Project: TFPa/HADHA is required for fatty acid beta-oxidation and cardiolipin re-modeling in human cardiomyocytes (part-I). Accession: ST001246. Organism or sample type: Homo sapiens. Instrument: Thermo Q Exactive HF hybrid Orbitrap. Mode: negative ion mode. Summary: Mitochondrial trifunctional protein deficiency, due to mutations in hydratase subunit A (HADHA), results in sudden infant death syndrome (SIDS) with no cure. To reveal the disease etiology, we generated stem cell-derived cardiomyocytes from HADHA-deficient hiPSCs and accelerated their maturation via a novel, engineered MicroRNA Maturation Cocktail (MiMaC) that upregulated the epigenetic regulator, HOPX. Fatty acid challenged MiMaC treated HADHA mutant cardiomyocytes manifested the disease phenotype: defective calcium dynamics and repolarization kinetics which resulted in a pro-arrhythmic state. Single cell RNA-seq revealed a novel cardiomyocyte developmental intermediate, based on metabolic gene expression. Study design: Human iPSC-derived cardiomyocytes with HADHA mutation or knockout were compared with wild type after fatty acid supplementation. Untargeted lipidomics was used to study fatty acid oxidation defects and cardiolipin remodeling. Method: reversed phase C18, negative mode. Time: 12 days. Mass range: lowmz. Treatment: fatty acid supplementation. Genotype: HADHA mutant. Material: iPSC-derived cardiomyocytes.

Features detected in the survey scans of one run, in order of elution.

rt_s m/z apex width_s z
23 115.039 1.8e5 3 -
23 155.070 1.7e5 2 -
23 211.097 1.5e5 2 -
23 174.040 1.3e5 2 -
23 141.000 5.1e5 9 -
23 248.079 4.1e5 3 -
23 185.081 1.5e5 3 -
23 172.105 1.4e5 5 -
24 293.179 1.1e6 1 -
24 426.968 9.9e5 2 -
24 407.118 8.8e5 1 -
24 212.131 7.3e5 6 -
24 106.040 6.9e5 4 -
24 139.983 5.7e5 2 -
24 120.055 4.8e5 12 -
24 186.113 4.0e5 3 -
24 301.112 3.8e5 2 -
24 292.072 3.8e5 1 -
24 283.110 3.4e5 1 -
24 318.061 2.6e5 2 -
24 352.051 2.4e5 2 -
24 158.035 1.6e5 1 -
24 369.241 1.5e5 4 -
24 161.045 1.1e6 2 -
24 113.023 8.5e5 3 -
24 118.040 7.9e5 13 -
24 256.236 6.8e5 4 -
24 119.034 6.4e5 2 -
24 269.088 5.9e5 2 -
24 101.023 5.5e5 2 -
24 132.056 5.2e5 10 -
24 205.052 4.8e5 2 -
24 173.081 4.6e5 3 -
24 143.034 4.3e5 1 -
24 227.201 4.3e5 2 -
24 116.024 4.3e5 4 -
24 111.019 4.2e5 1 -
24 419.320 3.4e5 1 -
24 156.056 2.9e5 2 -
24 121.040 2.4e5 16 -
24 358.150 2.2e5 2 -
24 131.034 2.2e5 2 -
24 115.029 1.9e5 1 -
24 139.006 1.8e5 3 -
24 123.055 1.5e5 2 -
25 151.060 8.3e5 1 -
25 134.046 8.1e5 2 -
25 148.043 7.9e5 2 -
25 505.376 5.4e5 1 -
25 214.080 5.4e5 16 -
25 463.328 4.7e5 2 -
25 217.035 4.1e5 3 -
25 262.069 3.1e5 2 -
25 204.124 1.1e6 3 -
25 234.975 8.9e5 2 -
25 232.975 8.8e5 3 -
25 250.069 7.1e5 1 -
25 227.065 6.2e5 2 -
25 374.969 6.1e5 4 -
25 118.050 5.0e5 3 -
25 201.025 4.4e5 3 -
25 487.003 3.1e5 3 -
25 140.556 1.8e5 3 -
25 308.100 1.5e5 2 -
25 418.974 1.1e6 3 -
26 242.176 1.1e6 3 -
26 336.971 9.7e5 3 -
26 345.015 6.5e5 2 -
26 360.989 3.9e5 2 -
26 322.955 3.0e5 2 -
26 331.000 2.3e5 2 -
26 263.013 5.4e5 2 -
26 404.958 3.7e5 3 -
26 228.064 3.1e5 2 -
26 258.080 2.9e5 3 -
26 379.137 2.7e5 1 -
27 166.050 1.0e6 4 -
27 246.075 9.1e5 3 -
27 446.185 6.9e5 2 -
27 414.214 6.4e5 3 -
27 386.182 6.2e5 2 -
27 263.097 4.2e5 3 -
27 595.277 4.1e5 2 -
27 355.140 3.5e5 3 -
27 337.202 2.6e5 2 -
27 462.214 9.4e5 2 -
27 323.131 7.5e5 3 -
27 132.019 6.6e5 15 -
27 603.263 6.3e5 2 -
27 387.166 5.9e5 4 -
27 146.024 5.0e5 3 -
27 259.097 5.0e5 4 -
27 212.128 5.0e5 3 -
27 135.044 4.7e5 3 -
27 189.066 4.1e5 3 -
27 115.919 3.9e5 3 -
27 359.135 3.7e5 4 -
27 119.024 3.7e5 17 -
27 277.123 3.5e5 3 -
27 382.151 3.5e5 1 -
27 118.003 3.3e5 3 -
27 302.954 3.3e5 1 -
27 122.035 3.2e5 18 -
27 416.192 3.2e5 2 -
27 451.268 3.0e5 2 -
27 455.133 3.0e5 2 -
27 130.943 2.8e5 2 -
27 365.139 2.8e5 1 -
28 121.028 9.8e5 3 -
28 229.087 8.1e5 3 -
28 164.046 6.0e5 9 -
28 333.111 6.0e5 4 -
28 123.044 3.3e5 3 -
28 292.966 3.3e5 3 -
28 134.035 3.3e5 11 -
28 221.118 2.4e5 2 -
28 383.135 2.2e5 3 -
28 319.133 2.2e5 3 -
28 131.060 3.8e5 2 -
28 335.108 3.1e5 2 -
28 157.051 2.9e5 12 -
28 151.039 2.4e5 4 -
28 136.051 2.0e5 4 -
28 212.084 6.1e5 3 -
28 120.055 4.9e5 5 -
28 341.124 4.7e5 3 -
28 335.129 2.7e5 4 -
28 371.135 2.5e5 2 -
28 295.119 2.4e5 4 -
28 262.976 2.2e5 4 -
28 241.217 1.9e5 2 -
28 385.150 1.7e5 3 -
28 158.035 1.5e5 3 -
28 327.145 1.5e5 2 -
28 517.171 1.4e5 2 -
29 138.019 9.9e5 2 -
29 293.176 3.9e5 2 -
29 457.150 2.7e5 3 -
29 369.119 2.6e5 3 -
29 213.149 1.7e5 2 -
29 503.156 1.7e5 1 -
29 225.061 1.6e5 2 -
29 461.181 1.6e5 4 -
29 203.057 1.4e5 6 -
29 270.207 1.3e5 2 -
29 166.978 4.5e5 2 -
29 233.966 3.1e5 2 -
29 181.973 2.7e5 3 -
29 140.986 2.6e5 2 -
29 254.911 2.2e5 2 -
29 236.078 2.0e5 3 -
29 156.056 1.7e5 12 -
29 171.067 1.6e5 11 -
29 128.958 1.5e5 4 -
29 445.187 1.5e5 2 -
29 133.051 1.5e5 8 -
29 131.035 1.3e5 10 -
30 477.132 7.4e5 2 1
30 433.140 6.5e5 2 1
30 150.001 5.7e5 2 -
30 212.059 3.1e5 13 -
30 199.076 2.8e5 2 -
30 212.095 2.2e5 4 -
30 385.187 2.1e5 2 -
30 601.139 1.4e5 2 -
30 239.129 8.4e5 2 -
30 250.048 4.0e5 2 -
30 215.165 4.0e5 2 -
30 122.035 3.1e5 19 -
30 465.168 2.9e5 2 -
30 505.208 2.6e5 4 -
30 121.040 2.5e5 12 -
30 286.203 2.0e5 2 -
30 195.138 1.9e5 2 -
30 492.187 1.5e5 3 -
30 133.040 1.4e5 8 -
31 106.040 5.8e5 7 -
31 212.020 5.4e5 3 -
31 116.927 4.9e5 2 -
31 129.975 2.4e5 5 -
31 249.150 2.2e5 2 -
31 152.034 2.2e5 2 -
31 211.228 1.8e5 4 -
31 212.926 1.7e5 5 -
31 212.065 6.2e5 13 -
31 143.107 2.4e5 3 -
31 178.061 2.0e5 12 -
31 143.035 1.3e5 6 -
32 266.989 6.3e5 2 -
32 118.040 5.6e5 10 -
32 365.118 5.0e5 2 1
32 132.056 3.6e5 19 -
32 268.986 2.3e5 2 -
33 212.015 4.5e5 4 -
33 473.182 4.2e5 3 1
33 402.261 2.1e5 2 -
33 353.049 2.0e5 2 -
33 375.242 1.7e5 1 -
33 185.111 3.8e5 3 -
33 463.153 3.6e5 3 1
